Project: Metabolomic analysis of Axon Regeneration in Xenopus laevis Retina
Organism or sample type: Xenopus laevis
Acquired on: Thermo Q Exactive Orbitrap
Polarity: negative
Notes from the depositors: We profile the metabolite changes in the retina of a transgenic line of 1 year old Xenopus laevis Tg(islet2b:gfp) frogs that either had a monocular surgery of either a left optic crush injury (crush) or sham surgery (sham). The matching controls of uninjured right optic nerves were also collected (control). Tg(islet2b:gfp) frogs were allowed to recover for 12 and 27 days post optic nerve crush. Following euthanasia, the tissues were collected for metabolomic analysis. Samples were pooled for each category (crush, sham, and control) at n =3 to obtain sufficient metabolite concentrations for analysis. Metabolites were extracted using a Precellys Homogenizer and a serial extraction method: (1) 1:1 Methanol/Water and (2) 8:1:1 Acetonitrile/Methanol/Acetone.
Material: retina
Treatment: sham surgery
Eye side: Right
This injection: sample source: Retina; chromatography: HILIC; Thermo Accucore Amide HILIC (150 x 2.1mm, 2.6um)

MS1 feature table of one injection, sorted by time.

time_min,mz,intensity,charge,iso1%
0.74,164.0040,1.3e4,-,-
0.74,122.9747,1.3e4,-,-
0.74,206.0124,9.3e3,-,-
0.74,231.9315,7.5e3,-,-
0.76,316.7392,7.0e4,-,-
0.76,318.7374,2.9e4,-,-
0.76,287.7467,2.2e4,-,-
0.76,289.7439,2.2e4,-,-
0.76,197.8024,1.5e4,-,-
0.76,197.8009,6.1e3,-,-
0.76,179.8412,5.8e3,-,-
0.78,222.8296,8.5e4,-,-
0.78,198.8079,5.4e4,1,12
0.78,165.0004,5.0e4,1,4
0.78,178.8798,4.5e4,-,-
0.78,196.8109,4.2e4,1,9
0.78,180.8780,1.9e4,-,-
0.78,197.8122,1.6e4,-,-
0.78,82.9706,1.4e4,-,-
0.78,243.7552,9.9e3,-,-
0.78,239.7602,9.7e3,-,-
0.80,134.8639,2.4e5,-,-
0.80,188.8609,2.8e4,-,-
0.80,166.8324,2.1e4,-,-
0.80,139.0010,1.8e4,-,-
0.80,163.8387,1.8e4,-,-
0.80,190.9280,1.7e4,-,-
0.80,230.7661,1.4e4,-,-
0.80,195.8155,1.1e4,-,-
0.80,202.8021,6.8e3,-,-
0.81,232.7638,1.1e4,-,-
0.81,234.7614,1.0e4,-,-
0.81,226.9782,8.7e3,-,-
0.83,183.8974,8.3e3,-,-
0.85,164.8353,2.3e5,1,2
0.85,146.9650,1.4e5,-,-
0.85,136.8620,1.4e5,-,-
0.85,129.9748,7.0e4,-,-
0.85,187.0413,6.5e4,-,-
0.85,107.9927,5.6e4,-,-
0.85,170.8701,5.3e4,-,-
0.85,136.8609,4.7e4,-,-
0.85,80.9736,4.7e4,-,-
0.85,158.8459,4.6e4,-,-
0.85,180.9724,3.6e4,-,-
0.85,119.9459,3.5e4,-,-
0.85,159.8779,3.4e4,-,-
0.85,197.8893,2.8e4,-,-
0.85,92.0058,2.1e4,-,-
0.85,180.8990,1.4e4,-,-
0.85,197.9628,1.3e4,-,-
0.85,176.8167,1.1e4,-,-
0.85,199.8864,9.8e3,-,-
0.85,126.8800,9.5e3,-,-
0.85,128.8770,7.0e3,-,-
0.87,172.8672,3.3e4,-,-
0.87,178.8148,1.4e4,-,-
0.87,135.9700,1.3e4,-,-
0.87,110.9746,6.2e3,-,-
0.90,178.8798,3.4e4,-,-
0.92,191.8546,1.3e5,-,-
0.92,185.8651,8.9e4,-,-
0.92,224.8267,8.8e4,-,-
0.92,186.8971,4.6e4,-,-
0.92,159.8779,4.5e4,-,-
0.92,141.8671,3.8e4,-,-
0.92,180.9725,3.6e4,-,-
0.92,161.8749,3.1e4,-,-
0.92,224.9086,2.6e4,-,-
0.92,207.9183,2.2e4,-,-
0.92,248.9606,1.9e4,-,-
0.92,128.9586,1.8e4,-,-
0.92,213.8828,1.8e4,-,-
0.92,68.9944,1.6e4,-,-
0.92,231.9435,1.5e4,-,-
0.92,188.8941,1.5e4,-,-
0.92,240.9021,1.3e4,-,-
0.92,216.8838,1.3e4,-,-
0.92,121.9430,1.3e4,-,-
0.92,316.9481,9.5e3,-,-
0.92,255.8223,9.5e3,-,-
0.92,186.8636,8.9e3,-,-
0.92,146.9378,8.4e3,-,-
0.92,215.8767,8.3e3,-,-
0.92,258.9161,8.0e3,-,-
0.92,189.9310,7.9e3,-,-
0.92,242.8994,6.9e3,-,-
0.92,251.8460,6.7e3,-,-
0.92,159.8860,6.4e3,-,-
0.92,145.9488,6.2e3,-,-
0.92,213.9163,6.0e3,-,-
0.92,195.9055,5.8e3,-,-
0.92,214.8851,5.8e3,-,-
0.94,315.7343,8.4e3,-,-
0.95,224.8032,6.9e4,-,-
0.99,91.0024,1.5e5,-,-
1.02,164.8354,2.1e5,-,-
1.02,224.8033,9.4e4,-,-
1.02,226.8014,4.6e4,-,-
1.02,170.8701,2.9e4,-,-
1.02,163.8387,1.8e4,-,-
1.02,172.8672,1.6e4,-,-
1.02,197.9626,1.5e4,-,-
1.02,228.7986,1.4e4,-,-
1.02,148.0065,1.3e4,-,-
1.02,135.9700,9.7e3,-,-
1.02,236.0047,5.6e3,-,-
1.04,183.8974,8.9e3,-,-
1.06,158.9903,1.3e5,-,-
1.06,196.8109,3.9e4,-,-
1.06,157.8715,3.0e4,-,-
1.06,190.9280,2.6e4,-,-
1.06,138.8591,2.0e4,-,-
1.06,191.8617,6.6e3,-,-
1.06,210.8669,6.4e3,-,-
1.09,110.9746,8.2e3,-,-
1.11,68.9944,3.0e4,-,-
1.11,137.0082,2.3e4,-,-
1.11,213.8828,1.9e4,-,-
1.11,188.8941,1.7e4,-,-
1.11,195.9055,9.7e3,-,-
1.11,213.9163,9.6e3,-,-
1.11,292.8966,6.7e3,-,-
1.13,146.9650,1.7e5,-,-
1.13,212.8843,6.3e4,-,-
1.13,221.8002,5.7e4,-,-
1.13,186.8971,5.3e4,-,-
1.13,178.8798,3.5e4,-,-
1.13,188.8608,2.5e4,-,-
1.15,222.8295,1.5e5,-,-
1.15,162.8400,8.2e3,-,-
1.15,315.7343,6.6e3,-,-
1.15,313.7364,6.0e3,-,-
1.16,230.7661,8.9e3,-,-
1.18,164.8353,9.6e4,-,-
1.18,197.8025,2.0e4,-,-
1.20,107.9927,5.0e4,-,-
1.20,80.9736,4.1e4,-,-
1.20,82.9706,1.5e4,-,-
1.22,164.8353,1.1e5,-,-
1.22,158.8459,2.5e4,-,-
1.22,138.8592,2.0e4,-,-
1.22,228.7985,1.3e4,-,-
1.22,195.8055,1.2e4,-,-
1.22,112.9824,9.6e3,-,-
1.23,191.8546,1.2e5,-,-
1.23,224.8266,1.1e5,-,-
1.23,224.8032,7.8e4,-,-
1.23,165.0004,4.5e4,-,-
1.23,226.9782,2.1e4,-,-
1.23,159.8686,1.9e4,-,-
1.23,197.8122,1.7e4,-,-
1.23,128.9586,1.5e4,-,-
1.23,197.8030,1.3e4,-,-
1.23,255.8222,1.2e4,-,-
1.23,190.9999,1.1e4,-,-
1.23,166.8324,1.1e4,-,-
1.23,112.9865,8.9e3,-,-
1.23,122.8929,8.8e3,-,-
1.23,247.8098,8.3e3,-,-
1.23,289.7438,8.1e3,-,-
1.23,287.7467,7.1e3,-,-
1.29,132.8669,2.3e5,-,-
1.32,186.0014,3.4e4,-,-
1.34,158.9902,1.6e5,-,-
1.34,239.9035,5.5e4,-,-
1.34,200.8050,4.6e4,-,-
1.34,68.9944,3.5e4,-,-
1.34,197.8893,3.5e4,-,-
1.34,197.8027,2.9e4,-,-
1.34,188.8941,1.9e4,-,-
1.34,243.9031,1.4e4,-,-
1.34,175.9806,1.4e4,-,-
1.34,214.8740,1.1e4,-,-
1.34,176.8167,9.6e3,-,-
1.34,170.8833,8.7e3,-,-
1.34,265.8774,7.6e3,-,-
1.34,214.8851,7.1e3,-,-
1.34,105.9592,6.3e3,-,-
1.36,107.9927,9.2e4,-,-
1.36,80.9736,6.4e4,-,-
1.36,180.9724,4.1e4,-,-
1.36,197.9627,3.8e4,-,-
1.36,82.9706,2.7e4,-,-
1.36,195.8057,2.4e4,-,-
1.36,220.8342,1.5e4,-,-
1.36,199.7996,1.4e4,-,-
1.36,124.9829,1.3e4,-,-
1.36,102.9556,1.0e4,-,-
1.36,145.9488,9.0e3,-,-
1.36,298.9432,7.5e3,-,-
1.36,264.9347,7.2e3,-,-
1.36,214.9530,6.3e3,-,-
1.37,197.8122,2.6e4,-,-
1.37,316.9481,1.5e4,-,-
1.37,384.9358,8.0e3,-,-
1.37,332.9222,6.1e3,-,-
1.39,222.8296,2.7e5,1,2
1.39,193.8151,1.9e5,-,-
1.39,191.8546,1.7e5,-,-
